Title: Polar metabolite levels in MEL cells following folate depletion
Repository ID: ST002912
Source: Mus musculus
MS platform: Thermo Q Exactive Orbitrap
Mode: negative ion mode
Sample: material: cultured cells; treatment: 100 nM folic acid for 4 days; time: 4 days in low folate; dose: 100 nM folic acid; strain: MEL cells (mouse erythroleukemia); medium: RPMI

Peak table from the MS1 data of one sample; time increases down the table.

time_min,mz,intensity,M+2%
4.59,146.046,7.7e4,-
4.59,144.103,5.5e4,-
4.59,501.181,4.9e4,-
4.59,129.024,4.5e4,-
4.59,191.009,3.9e4,-
4.59,185.013,3.5e4,-
4.59,139.052,2.6e4,-
4.61,135.945,3.0e5,-
4.61,182.992,1.0e5,-
4.61,164.058,9.7e4,-
4.61,358.065,4.8e4,-
4.61,148.026,3.3e4,-
4.61,99.045,2.7e4,-
4.61,154.051,2.6e4,-
4.61,309.281,2.5e4,-
4.63,71.014,4.6e5,-
4.63,149.046,2.3e5,-
4.63,243.013,1.6e5,-
4.63,288.930,1.6e5,-
4.63,259.964,6.6e4,-
4.63,515.197,5.6e4,-
4.63,125.901,5.6e4,-
4.63,443.069,3.9e4,-
4.63,176.058,3.2e4,-
4.63,241.089,2.6e4,-
4.66,287.042,1.4e5,-
4.66,210.987,1.3e5,-
4.66,279.085,8.8e4,-
4.66,392.121,6.1e4,-
4.66,455.161,4.6e4,-
4.66,243.052,4.5e4,-
4.66,154.960,4.0e4,-
4.66,112.052,3.7e4,-
4.66,440.143,3.6e4,-
4.66,316.951,3.6e4,-
4.66,192.104,3.3e4,-
4.66,832.613,2.7e4,-
4.68,152.981,6.9e4,-
4.68,139.002,4.7e4,-
4.68,133.051,4.2e4,-
4.68,250.146,3.7e4,-
4.68,94.957,3.0e4,-
4.68,95.006,2.8e4,-
4.68,101.989,2.8e4,-
4.71,128.036,4.7e5,-
4.71,114.937,1.1e5,-
4.71,301.142,6.7e4,-
4.71,265.063,3.7e4,-
4.71,168.955,3.2e4,-
4.71,119.024,2.9e4,-
4.71,141.067,2.5e4,-
4.73,411.043,1.2e5,-
4.73,381.033,1.2e5,-
4.73,277.182,1.0e5,-
4.73,389.018,9.3e4,-
4.73,477.054,3.4e4,-
4.73,327.191,3.1e4,-
4.73,164.021,2.9e4,-
4.73,194.083,2.5e4,-
4.75,213.125,6.0e4,-
4.75,186.041,5.2e4,-
4.75,109.942,5.2e4,-
4.75,152.535,4.7e4,-
4.75,155.108,2.8e4,-
4.75,180.077,2.5e4,-
4.78,118.023,1.3e5,-
4.78,300.988,4.1e4,-
4.78,210.114,3.4e4,-
4.78,137.967,3.1e4,-
4.78,226.109,2.8e4,-
4.78,132.049,2.7e4,-
4.78,370.957,2.7e4,-
4.78,234.008,2.5e4,-
4.80,122.968,4.6e5,-
4.80,110.976,1.2e5,-
4.83,129.024,6.0e4,-
4.85,281.100,1.4e5,-
4.85,395.048,7.1e4,-
4.85,174.107,6.5e4,-
4.85,80.012,5.0e4,-
4.85,85.005,3.9e4,-
4.85,151.052,2.6e4,-
4.88,190.073,1.1e5,-
4.88,344.148,8.1e4,-
4.88,214.092,4.6e4,-
4.88,174.057,2.9e4,-
4.88,102.020,2.8e4,-
4.88,418.118,2.6e4,-
4.90,156.076,1.5e5,-
4.90,147.046,1.1e5,-
4.90,176.104,5.6e4,-
4.90,255.124,3.5e4,-
4.90,78.967,3.1e4,-
4.92,208.986,4.8e5,-
4.92,101.025,3.6e5,-
4.92,111.020,3.1e5,-
4.92,148.062,2.8e5,-
4.92,148.008,1.6e5,-
4.92,164.036,2.7e4,-
4.92,197.082,2.6e4,-
4.92,172.002,2.5e4,-
4.95,130.051,4.6e5,-
4.95,122.968,4.6e5,-
4.95,216.088,6.8e4,-
4.95,190.018,6.1e4,-
4.95,167.070,4.3e4,-
4.95,204.065,4.2e4,-
4.95,303.201,3.5e4,-
4.95,170.102,3.2e4,-
4.95,148.953,3.1e4,-
4.95,275.168,3.1e4,-
4.95,127.898,2.9e4,-
4.95,341.197,2.6e4,-
4.97,129.015,5.8e4,-
4.97,245.078,4.5e4,-
4.97,120.067,3.6e4,-
4.97,227.130,3.5e4,-
4.97,191.011,3.1e4,-
4.97,339.328,3.0e4,-
4.97,199.062,2.8e4,-
4.97,281.177,2.7e4,-
4.97,243.063,2.7e4,-
4.97,296.991,2.6e4,-
4.97,373.973,2.5e4,-
5.00,288.121,4.6e4,-
5.00,225.150,3.7e4,-
5.00,302.066,3.5e4,-
5.00,372.027,2.7e4,-
5.02,96.978,4.2e5,-
5.04,232.925,1.5e5,-
5.04,239.060,3.4e4,-
5.07,225.089,3.6e4,-
5.07,151.052,2.9e4,-
5.07,297.918,2.6e4,-
5.07,259.921,2.5e4,-
5.09,252.111,3.4e4,-
5.09,220.147,2.7e4,-
5.09,154.051,2.6e4,-
5.09,314.888,2.4e4,-
5.14,128.036,5.4e5,-
5.14,130.088,3.6e5,-
5.14,206.047,7.1e4,-
5.14,135.067,4.7e4,-
5.17,181.051,1.9e5,-
5.17,272.966,1.3e5,-
5.17,272.884,3.1e4,-
5.17,95.005,3.1e4,-
5.17,201.077,2.6e4,-
5.19,151.041,2.8e4,-
5.19,226.109,2.4e4,-
5.21,178.052,3.8e5,-
5.21,184.968,9.4e4,-
5.21,310.903,6.6e4,-
5.21,370.870,5.5e4,-
5.21,86.025,3.4e4,-
5.21,156.953,2.7e4,-
5.24,188.021,6.7e4,-
5.24,129.015,5.4e4,-
5.24,188.898,5.0e4,-
5.24,125.900,4.1e4,-
5.24,206.950,4.1e4,-
5.26,84.951,5.5e5,-
5.26,258.968,2.8e5,-
5.26,226.084,2.7e5,-
5.26,91.040,1.0e5,-
5.26,291.990,5.1e4,-
5.26,190.895,4.4e4,-
5.26,94.985,3.7e4,-
5.26,162.961,3.5e4,-
5.29,110.036,3.5e4,-
5.31,131.091,4.3e5,-
5.31,140.048,9.3e4,-
5.31,167.932,5.6e4,-
5.34,256.920,6.3e4,-
5.34,257.975,5.9e4,-
5.34,274.963,4.6e4,-
5.34,116.983,2.9e4,-
5.34,173.046,2.9e4,-
5.36,274.982,1.9e5,-
5.36,213.150,3.6e4,-
5.36,252.995,3.4e4,-
5.36,212.019,3.1e4,-
5.38,135.945,2.4e5,-
5.38,289.993,1.6e5,-
5.38,276.979,9.3e4,-
5.38,219.015,8.3e4,-
5.38,187.073,6.6e4,-
5.38,283.982,5.5e4,-
5.38,215.013,4.9e4,-
5.41,122.968,5.5e5,-
5.41,145.015,3.1e5,-
5.41,114.020,2.2e5,-
5.41,328.046,1.0e5,-
5.41,273.998,8.1e4,-
5.41,141.067,2.4e4,-
5.41,219.052,2.4e4,-
5.43,201.114,4.3e4,-
5.43,129.031,3.0e4,-
5.43,460.332,2.8e4,-
5.43,216.020,2.6e4,-
